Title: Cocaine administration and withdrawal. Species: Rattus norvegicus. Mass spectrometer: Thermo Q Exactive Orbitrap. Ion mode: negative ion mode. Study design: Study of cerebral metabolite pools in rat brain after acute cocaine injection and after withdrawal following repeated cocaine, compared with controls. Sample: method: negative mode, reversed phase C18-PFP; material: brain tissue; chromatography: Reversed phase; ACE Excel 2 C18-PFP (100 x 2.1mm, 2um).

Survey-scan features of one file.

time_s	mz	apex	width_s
337	651.8	6.1e3	3
337	422.2	5.9e3	2
338	662.1	3.9e4	3
338	280.4	3.9e4	4
338	423.5	3.4e4	6
338	542.1	3.4e4	2
338	323.0	3.2e4	1
338	865.4	2.4e4	2
338	528.1	1.8e4	2
338	632.5	1.7e4	5
338	894.3	1.4e4	4
338	431.4	1.4e4	2
338	951.9	1.3e4	3
338	643.0	1.3e4	2
338	307.2	1.3e4	4
338	611.6	1.1e4	1
338	509.5	1.0e4	4
338	397.3	9.6e3	2
338	415.1	8.3e3	2
338	679.3	8.2e3	2
338	265.3	6.6e3	2
338	145.1	6.1e3	6
338	847.2	5.2e4	4
338	923.4	4.4e4	2
338	461.3	3.2e4	1
338	866.4	3.1e4	3
338	834.3	3.1e4	6
338	890.4	2.2e4	3
338	462.0	1.8e4	2
338	909.5	1.6e4	2
338	675.8	1.0e4	2
338	673.7	8.9e3	2
338	597.5	7.6e3	6
339	752.6	3.5e4	5
339	355.1	3.0e4	4
339	642.4	1.8e4	2
339	641.0	1.4e4	2
339	682.4	1.3e4	4
339	711.5	1.2e4	2
339	93.0	1.2e4	3
339	656.3	1.1e4	7
339	713.4	9.6e3	6
339	352.3	9.4e3	2
339	811.4	9.1e3	5
339	821.5	9.0e3	6
339	691.5	8.1e3	6
339	744.5	5.8e3	7
339	661.8	2.9e4	11
339	508.5	2.5e4	6
339	901.7	2.2e4	2
339	853.7	2.1e4	2
339	633.0	1.9e4	2
339	683.5	1.7e4	3
339	605.0	1.5e4	5
339	548.5	1.2e4	3
339	754.8	1.1e4	3
339	424.5	1.0e4	3
339	270.4	8.1e3	2
339	676.9	8.0e3	2
339	938.4	8.0e3	2
339	714.5	7.8e3	2
339	502.3	3.4e4	2
339	889.8	2.0e4	3
339	562.6	1.6e4	2
339	425.5	9.8e3	4
339	822.4	9.5e3	2
339	369.5	9.1e3	2
339	228.2	7.2e3	4
339	849.4	7.2e3	2
339	513.3	5.9e3	2
340	380.9	5.4e4	2
340	392.3	5.1e4	3
340	393.1	4.7e4	4
340	271.3	3.7e4	2
340	348.5	3.2e4	2
340	543.7	2.2e4	3
340	838.8	1.7e4	2
340	627.4	1.5e4	2
340	909.2	1.5e4	2
340	304.4	1.4e4	7
340	949.3	1.2e4	2
340	899.8	9.7e3	3
340	215.1	8.9e3	4
340	441.3	8.6e3	4
340	968.7	8.2e3	6
340	411.5	7.4e3	3
340	778.6	6.7e3	4
340	660.8	4.0e4	11
340	931.1	3.2e4	3
340	674.7	2.7e4	9
340	455.5	1.4e4	2
340	419.4	1.4e4	2
340	563.6	1.3e4	3
340	644.7	1.1e4	2
340	539.3	1.0e4	3
340	379.5	9.9e3	3
340	812.8	8.7e3	3
340	916.7	7.1e3	5
340	599.8	6.6e3	4
340	738.6	6.2e3	3
341	796.5	3.7e4	1
341	673.2	1.7e4	3
341	994.0	1.5e4	3
341	816.4	1.3e4	5
341	864.1	1.1e4	2
341	783.1	1.0e4	3
341	418.3	6.6e3	3
341	971.4	4.1e4	2
341	535.7	3.6e4	4
341	834.9	2.4e4	3
341	985.1	2.2e4	2
341	905.6	1.5e4	2
341	923.9	1.2e4	3
341	530.1	1.1e4	5
341	862.8	1.1e4	2
341	715.7	1.0e4	4
341	896.6	9.4e3	3
341	762.6	9.1e3	2
341	484.4	8.8e3	3
341	474.4	8.1e3	1
341	609.9	7.7e3	2
341	467.6	7.3e3	4
341	991.4	6.1e3	3
341	604.1	5.2e4	2
341	814.1	3.2e4	3
341	854.2	2.2e4	5
341	528.3	2.2e4	2
341	409.4	2.2e4	4
341	617.3	2.1e4	2
341	538.4	2.1e4	5
341	837.6	1.7e4	10
341	113.0	1.6e4	2
341	685.0	1.4e4	5
341	904.1	1.2e4	2
341	579.5	1.2e4	3
341	550.1	1.1e4	3
341	205.2	1.1e4	3
341	676.8	1.1e4	4
341	900.4	9.5e3	4
341	732.7	8.7e3	6
341	652.7	8.6e3	3
341	692.4	7.9e3	3
341	434.4	7.1e3	2
341	574.5	6.9e3	3
341	382.5	6.8e3	4
341	461.5	6.3e3	3
341	352.5	6.1e3	2
342	334.5	4.2e4	2
342	327.3	3.4e4	2
342	638.0	2.9e4	5
342	686.4	1.7e4	2
342	634.5	1.6e4	2
342	899.1	1.3e4	3
342	902.6	1.0e4	4
342	891.2	1.0e4	3
342	577.3	9.6e3	3
342	358.2	9.5e3	5
342	801.6	7.8e3	2
342	954.2	7.5e3	4
342	783.7	5.9e3	3
342	773.5	1.6e4	7
342	803.5	1.6e4	2
342	865.2	1.5e4	2
342	638.6	1.4e4	2
342	642.8	1.1e4	2
342	406.5	9.2e3	2
342	167.0	8.2e3	9
342	933.2	8.1e3	3
342	551.4	7.1e3	3
343	819.4	2.6e4	5
343	855.1	2.0e4	4
343	929.5	1.9e4	2
343	492.4	1.7e4	3
343	449.5	1.7e4	2
343	802.4	1.1e4	6
343	941.8	9.5e3	6
343	270.4	8.1e3	4
343	602.4	7.6e3	5
343	737.5	6.3e3	5
343	245.2	3.2e4	2
343	829.3	2.1e4	2
343	853.2	2.1e4	4
343	603.4	1.5e4	1
343	410.5	1.2e4	4
343	667.5	9.3e3	2
343	794.1	8.7e3	2
343	653.4	7.2e3	6
343	544.5	6.0e3	4
343	979.2	2.5e4	2
343	398.7	2.3e4	5
344	368.6	2.4e4	4
344	385.4	1.4e4	1
344	565.0	1.3e4	2
344	641.5	8.9e3	3
344	649.7	7.2e3	8
344	740.7	7.2e3	2
344	187.2	6.1e3	7
344	302.3	3.6e4	2
344	543.8	3.3e4	2
344	407.8	3.2e4	2
